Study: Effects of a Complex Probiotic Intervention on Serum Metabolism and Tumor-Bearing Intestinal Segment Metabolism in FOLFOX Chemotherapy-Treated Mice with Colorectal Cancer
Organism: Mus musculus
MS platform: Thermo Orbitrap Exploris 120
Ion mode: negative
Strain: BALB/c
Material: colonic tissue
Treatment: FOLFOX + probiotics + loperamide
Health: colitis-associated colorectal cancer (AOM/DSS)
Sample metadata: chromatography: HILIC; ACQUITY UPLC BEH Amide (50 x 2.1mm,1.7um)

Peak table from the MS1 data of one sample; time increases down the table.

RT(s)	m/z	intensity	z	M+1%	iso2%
81	258.991	2.2e5	-	-	-
81	618.955	2.2e5	-	-	-
81	416.227	1.9e5	-	-	-
81	871.579	1.9e5	-	-	-
81	194.986	1.8e5	-	-	-
81	700.526	1.7e5	-	-	-
81	313.943	1.6e5	-	-	-
81	303.082	1.6e5	-	-	-
81	173.885	1.5e5	-	-	-
81	182.988	1.4e5	-	-	-
81	206.020	1.4e5	-	-	-
81	210.960	1.3e5	-	-	-
81	121.971	1.3e5	-	-	-
81	137.024	1.5e6	1	8	-
81	135.920	8.7e5	-	-	-
81	572.241	5.9e5	1	35	44
81	588.215	4.4e5	1	39	43
81	156.004	4.2e5	-	-	-
81	166.013	3.9e5	-	-	-
81	193.071	3.7e5	-	-	-
81	137.917	3.2e5	-	-	-
81	599.260	2.4e5	-	-	-
81	615.234	2.1e5	-	-	-
81	171.888	2.0e5	-	-	-
81	517.283	1.7e5	-	-	-
82	192.989	4.9e5	-	-	-
82	206.081	4.8e5	-	-	-
82	150.886	2.1e5	-	-	-
82	118.969	1.8e5	-	-	-
82	176.980	1.3e5	-	-	-
82	163.061	1.3e5	-	-	-
83	528.271	1.0e6	-	-	-
83	112.985	9.3e5	-	-	-
83	512.267	6.4e5	1	31	-
83	116.972	5.3e5	-	-	-
83	742.537	2.3e5	-	-	-
83	189.112	2.2e5	-	-	-
83	156.066	1.9e5	-	-	-
83	329.101	1.9e5	-	-	-
83	177.905	1.9e5	-	-	-
83	121.944	6.9e5	-	-	-
83	328.096	4.1e5	-	-	-
83	293.051	2.6e5	-	-	-
83	234.062	2.5e5	-	-	-
83	279.028	2.4e5	-	-	-
83	342.093	2.3e5	-	-	-
83	207.952	2.1e5	-	-	-
83	193.879	1.6e5	-	-	-
83	179.902	1.6e5	-	-	-
84	287.054	2.0e5	-	-	-
84	275.044	1.4e5	-	-	-
85	98.027	1.0e6	-	-	-
85	506.287	4.3e5	-	-	-
85	391.284	3.9e5	-	-	-
85	294.008	2.0e5	-	-	-
85	551.266	1.5e5	-	-	-
85	393.194	1.5e5	-	-	-
85	872.585	1.4e5	-	-	-
85	251.078	1.2e6	-	-	-
85	121.029	3.3e5	-	-	-
85	356.218	3.0e5	-	-	-
85	311.167	2.4e5	-	-	-
85	267.080	2.0e5	-	-	-
86	209.948	1.0e6	1	13	15
86	165.019	6.3e5	-	-	-
86	268.030	2.0e5	-	-	-
86	392.194	1.8e5	-	-	-
86	198.907	1.5e5	-	-	-
86	271.190	1.5e5	-	-	-
86	132.946	1.4e5	-	-	-
86	305.047	1.3e5	-	-	-
87	220.064	1.1e6	1	13	-
87	190.035	1.0e6	-	-	-
87	129.055	7.0e5	-	-	-
87	217.034	2.4e5	-	-	-
87	256.045	2.0e5	-	-	-
87	345.963	1.7e5	-	-	-
87	192.958	1.6e5	-	-	-
87	400.989	1.4e5	-	-	-
87	266.994	1.3e6	1	10	-
87	164.021	1.1e6	-	-	-
87	282.967	8.7e5	-	-	-
87	259.042	8.5e5	-	-	-
87	94.980	7.0e5	-	-	-
87	188.035	4.9e5	-	-	-
87	117.928	2.3e5	-	-	-
87	373.971	1.8e5	-	-	-
87	340.926	1.7e5	-	-	-
87	367.944	1.6e5	-	-	-
87	150.019	1.4e5	-	-	-
87	209.081	1.4e5	-	-	-
87	320.029	1.3e5	-	-	-
87	96.009	1.3e5	-	-	-
87	144.045	1.3e5	-	-	-
87	301.201	1.3e5	-	-	-
88	193.013	1.0e6	-	-	-
88	220.031	5.4e5	-	-	-
88	114.030	5.0e5	-	-	-
88	237.054	4.9e5	-	-	-
88	195.010	3.7e5	-	-	-
88	357.997	2.9e5	-	-	-
88	140.010	2.1e5	-	-	-
88	158.033	2.0e5	-	-	-
88	315.056	1.9e5	-	-	-
88	840.575	1.9e5	1	56	-
88	112.015	1.8e5	-	-	-
88	302.043	1.8e5	-	-	-
88	239.039	1.7e5	-	-	-
88	385.015	1.7e5	-	-	-
88	256.068	1.4e5	-	-	-
88	230.968	1.3e5	-	-	-
89	97.004	5.3e5	-	-	-
89	339.057	2.5e5	-	-	-
89	242.014	1.8e5	-	-	-
89	278.050	1.4e5	-	-	-
89	315.123	8.2e5	1	21	-
89	181.050	6.4e5	-	-	-
89	192.066	6.3e5	-	-	-
89	162.939	6.1e5	-	-	-
89	214.995	2.3e5	-	-	-
89	842.591	1.5e5	-	-	-
89	371.243	1.4e5	-	-	-
89	146.024	1.3e5	-	-	-
89	378.118	1.3e5	-	-	-
90	98.020	5.3e5	-	-	-
90	816.575	3.7e5	1	49	-
90	197.012	3.4e5	-	-	-
90	844.609	2.6e5	-	-	-
90	174.022	1.9e5	-	-	-
90	322.115	1.9e5	-	-	-
90	868.606	1.5e5	-	-	-
90	390.201	1.4e5	-	-	-
91	98.029	4.4e5	-	-	-
91	818.591	3.3e5	-	-	-
91	175.024	3.2e5	-	-	-
91	162.042	2.4e5	-	-	-
91	163.039	1.5e5	-	-	-
91	117.019	1.4e6	-	-	-
91	107.050	8.2e5	-	-	-
91	565.323	1.9e5	-	-	-
91	160.993	1.6e5	-	-	-
92	543.317	5.6e5	1	32	-
92	167.034	2.9e5	-	-	-
92	242.996	2.0e5	-	-	-
92	481.211	1.5e5	-	-	-
92	157.980	1.5e5	-	-	-
93	410.151	1.4e6	1	19	36
93	374.174	1.4e6	1	19	-
93	243.170	1.1e6	-	-	-
93	191.078	7.5e5	-	-	-
93	285.170	6.4e5	1	14	-
93	98.020	5.0e5	-	-	-
93	263.139	4.2e5	-	-	-
93	155.983	3.6e5	-	-	-
93	539.343	2.9e5	-	-	-
93	465.237	2.7e5	-	-	-
93	103.030	2.4e5	-	-	-
93	332.072	2.3e5	-	-	-
93	305.054	2.2e5	-	-	-
93	171.957	1.7e5	-	-	-
93	131.057	1.4e5	-	-	-
93	257.042	1.3e5	-	-	-
93	102.031	1.2e6	-	-	-
93	470.274	8.0e5	1	27	-
93	240.935	7.6e5	-	-	-
93	318.931	6.3e5	-	-	-
93	197.942	6.1e5	-	-	-
93	506.310	6.0e5	-	-	-
93	503.266	5.8e5	1	36	-
93	112.040	3.0e5	-	-	-
93	192.033	2.7e5	-	-	-
93	280.975	2.7e5	-	-	-
93	213.916	2.6e5	-	-	-
93	199.939	2.4e5	-	-	-
93	348.165	2.4e5	-	-	-
93	489.282	2.0e5	-	-	-
93	304.953	2.0e5	-	-	-
93	221.023	1.9e5	-	-	-
93	226.957	1.8e5	-	-	-
93	510.076	1.7e5	-	-	-
93	319.096	1.6e5	-	-	-
93	505.254	1.5e5	-	-	-
93	187.051	1.4e5	-	-	-
93	202.066	1.3e5	-	-	-
94	302.957	9.1e5	-	-	-
94	290.051	6.4e5	1	14	-
94	261.127	4.9e5	-	-	-
94	261.043	3.2e5	-	-	-
94	372.212	2.1e5	-	-	-
94	277.050	1.9e5	-	-	-
94	260.998	1.9e5	-	-	-
94	209.044	1.7e5	-	-	-
94	138.017	1.5e5	-	-	-
95	334.085	5.8e5	-	-	-
95	289.067	4.6e5	-	-	-
95	219.038	4.6e5	-	-	-
95	295.061	2.7e5	-	-	-
95	511.321	2.4e5	-	-	-
95	950.644	2.0e5	-	-	-
95	952.657	1.9e5	-	-	-
95	492.255	1.3e5	-	-	-
95	182.075	9.2e5	-	-	-
95	283.190	7.4e5	1	19	-
95	241.040	6.0e5	-	-	-
95	102.019	5.0e5	-	-	-
95	99.021	3.8e5	-	-	-
95	219.058	3.6e5	-	-	-
95	357.097	3.2e5	-	-	-
95	284.033	2.8e5	-	-	-
95	374.124	2.4e5	-	-	-
95	139.092	2.3e5	-	-	-
95	197.807	2.1e5	-	-	-
95	257.014	2.0e5	-	-	-
95	294.077	1.9e5	-	-	-
95	180.016	1.8e5	-	-	-
95	507.314	1.7e5	-	-	-
95	309.106	1.6e5	-	-	-
95	346.055	1.5e5	-	-	-
95	202.053	1.4e5	-	-	-
95	235.012	1.4e5	-	-	-
95	320.069	1.3e5	-	-	-
96	223.075	1.2e6	-	-	-
96	375.108	5.1e5	-	-	-
96	188.092	5.1e5	-	-	-
96	268.059	5.1e5	-	-	-
96	272.040	4.0e5	-	-	-
96	265.084	4.0e5	-	-	-
96	224.048	3.8e5	-	-	-
96	325.183	3.6e5	-	-	-
96	180.033	3.5e5	-	-	-
96	185.038	3.3e5	-	-	-
96	304.095	2.9e5	-	-	-
96	276.071	2.8e5	-	-	-
96	197.056	2.7e5	-	-	-
96	196.001	2.6e5	-	-	-
96	143.991	2.5e5	-	-	-
96	591.368	2.3e5	-	-	-
96	243.037	2.2e5	-	-	-
96	310.115	1.5e5	-	-	-
97	871.688	9.2e5	1	45	-
97	176.038	7.8e5	-	-	-
97	180.027	7.7e5	-	-	-
97	874.661	7.2e5	1	45	13
97	847.641	6.5e5	1	53	39
97	285.206	4.4e5	-	-	-
97	406.196	2.4e5	-	-	-
97	103.031	2.3e5	-	-	-
97	469.192	2.0e5	-	-	-
97	195.810	1.7e5	-	-	-
97	469.306	1.6e5	-	-	-
97	294.048	1.3e5	-	-	-
97	869.672	1.1e6	1	47	-
97	872.647	7.1e5	1	53	-
97	845.628	6.2e5	1	79	-
97	403.083	3.7e5	-	-	-
97	256.012	2.4e5	-	-	-
97	303.217	1.8e5	-	-	-
97	819.598	1.8e5	-	-	-
97	446.181	1.6e5	-	-	-
97	215.032	1.5e5	-	-	-
97	740.558	1.5e5	-	-	-
97	908.684	1.4e5	-	-	-
97	910.698	1.4e5	-	-	-
97	281.082	1.4e5	-	-	-
97	133.050	1.3e5	-	-	-
97	198.975	1.3e5	-	-	-
97	867.657	1.3e5	-	-	-
98	172.097	1.1e6	-	-	-
98	333.111	9.8e5	-	-	-
98	227.128	6.5e5	-	-	-
98	396.107	6.0e5	-	-	-
98	273.006	4.1e5	-	-	-
98	240.035	4.0e5	-	-	-
98	843.657	2.0e5	1	42	-
98	369.088	1.3e5	-	-	-
99	199.037	7.3e5	-	-	-
99	764.596	3.9e5	-	-	-
99	163.061	2.9e5	-	-	-
99	841.642	1.9e5	-	-	-
99	199.072	1.5e5	-	-	-
99	820.616	1.4e5	-	-	-
99	324.122	1.3e5	-	-	-
99	201.033	2.6e5	-	-	-
99	143.034	1.7e5	-	-	-
99	817.643	1.3e5	-	-	-
99	120.020	1.3e5	-	-	-
100	151.039	9.2e5	-	-	-
100	791.577	2.6e5	-	-	-
100	842.548	2.2e5	-	-	-
100	815.626	1.8e5	1	68	-
100	208.061	1.3e5	-	-	-
101	88.004	6.0e5	-	-	-
101	403.268	1.6e5	-	-	-
101	627.406	1.6e5	-	-	-
101	155.001	1.2e6	-	-	-
101	792.584	8.7e5	1	48	15
101	382.080	7.9e5	-	-	-
101	84.620	7.3e5	-	-	-
101	253.049	7.0e5	-	-	-
101	892.620	6.0e5	1	47	-
101	275.031	5.2e5	-	-	-
101	142.050	5.2e5	-	-	-
101	211.027	4.2e5	-	-	-
101	849.530	4.1e5	1	42	-
101	405.263	3.9e5	1	31	-
101	272.056	3.8e5	-	-	-
101	822.511	3.8e5	1	56	43
101	865.506	3.1e5	1	48	-
101	248.012	3.0e5	-	-	-
101	142.020	2.7e5	-	-	-
101	296.099	2.6e5	-	-	-
101	853.605	2.6e5	1	70	-
101	741.543	2.5e5	-	-	-
101	802.599	2.4e5	-	-	-
101	381.114	2.4e5	-	-	-
101	838.485	2.4e5	1	57	54
101	226.030	2.3e5	-	-	-
101	158.082	2.2e5	-	-	-
101	795.493	2.0e5	-	-	-
101	291.005	2.0e5	-	-	-
101	97.040	1.8e5	-	-	-
101	161.035	1.7e5	-	-	-
101	811.467	1.5e5	-	-	-
101	828.620	1.3e5	-	-	-
102	453.153	1.1e6	1	21	-
102	115.040	1.0e6	-	-	-
102	148.043	4.1e5	-	-	-
102	381.096	3.6e5	-	-	-
102	364.069	3.5e5	-	-	-
102	790.570	3.3e5	-	-	-
102	231.044	3.3e5	-	-	-
102	751.546	2.0e5	-	-	-
102	546.391	1.7e5	-	-	-
102	185.056	1.6e5	-	-	-
102	797.491	1.6e5	-	-	-
102	187.097	1.5e5	-	-	-
102	311.067	1.5e5	-	-	-
102	236.991	1.4e5	-	-	-
102	125.035	1.4e5	-	-	-
102	137.010	1.3e5	-	-	-
103	787.595	7.0e5	1	54	-
103	142.025	4.5e5	-	-	-
103	735.519	4.4e5	-	-	-
103	775.594	4.0e5	1	39	-
103	154.050	3.0e5	-	-	-
103	327.134	2.8e5	-	-	-
103	113.024	2.2e5	-	-	-
103	440.275	1.9e5	-	-	-
103	616.468	1.9e5	-	-	-
103	214.108	1.6e5	-	-	-
103	184.061	1.5e5	-	-	-
103	778.570	1.4e5	-	-	-
103	158.988	1.4e5	-	-	-
103	820.543	1.3e5	-	-	-
103	805.600	9.5e5	1	41	49
103	859.555	4.2e5	1	50	-
103	84.951	3.1e5	-	-	-
103	786.574	2.8e5	-	-	-
103	846.558	2.8e5	-	-	-
103	837.595	2.7e5	1	66	-
103	81.949	2.5e5	-	-	-
103	875.574	2.3e5	1	64	-
103	322.113	2.0e5	-	-	-
103	880.615	1.7e5	-	-	-
103	454.118	1.6e5	-	-	-
103	404.185	1.5e5	-	-	-
104	374.074	1.5e6	1	11	-
104	763.554	1.5e6	-	-	-
104	84.620	1.3e6	-	-	-
104	843.584	8.1e5	1	46	-
104	84.732	5.5e5	-	-	-
104	518.359	4.6e5	1	28	-
104	687.547	4.1e5	1	43	-
104	235.973	2.7e5	-	-	-
104	149.045	2.6e5	-	-	-
104	273.169	2.4e5	-	-	-
104	184.007	2.3e5	-	-	-
104	172.957	1.5e5	-	-	-
104	222.038	1.4e5	-	-	-
105	803.589	1.4e6	1	50	-
105	813.540	1.3e6	1	54	16
105	747.563	1.0e6	1	47	-
105	366.134	6.3e5	-	-	-
105	146.027	6.0e5	-	-	-
105	392.181	5.3e5	-	-	-
105	762.541	5.2e5	-	-	-
105	75.008	4.0e5	-	-	-
105	736.522	3.6e5	-	-	-
105	723.518	2.7e5	-	-	-
105	158.061	2.7e5	-	-	-
105	347.108	2.6e5	-	-	-
105	630.377	2.5e5	-	-	-
105	835.511	2.0e5	-	-	-
105	566.379	1.9e5	-	-	-
105	428.158	1.8e5	-	-	-
105	138.055	1.8e5	-	-	-
105	862.530	1.6e5	-	-	-
105	492.344	1.1e6	1	28	-
105	162.022	9.2e5	-	-	-
105	626.344	8.4e5	1	33	20
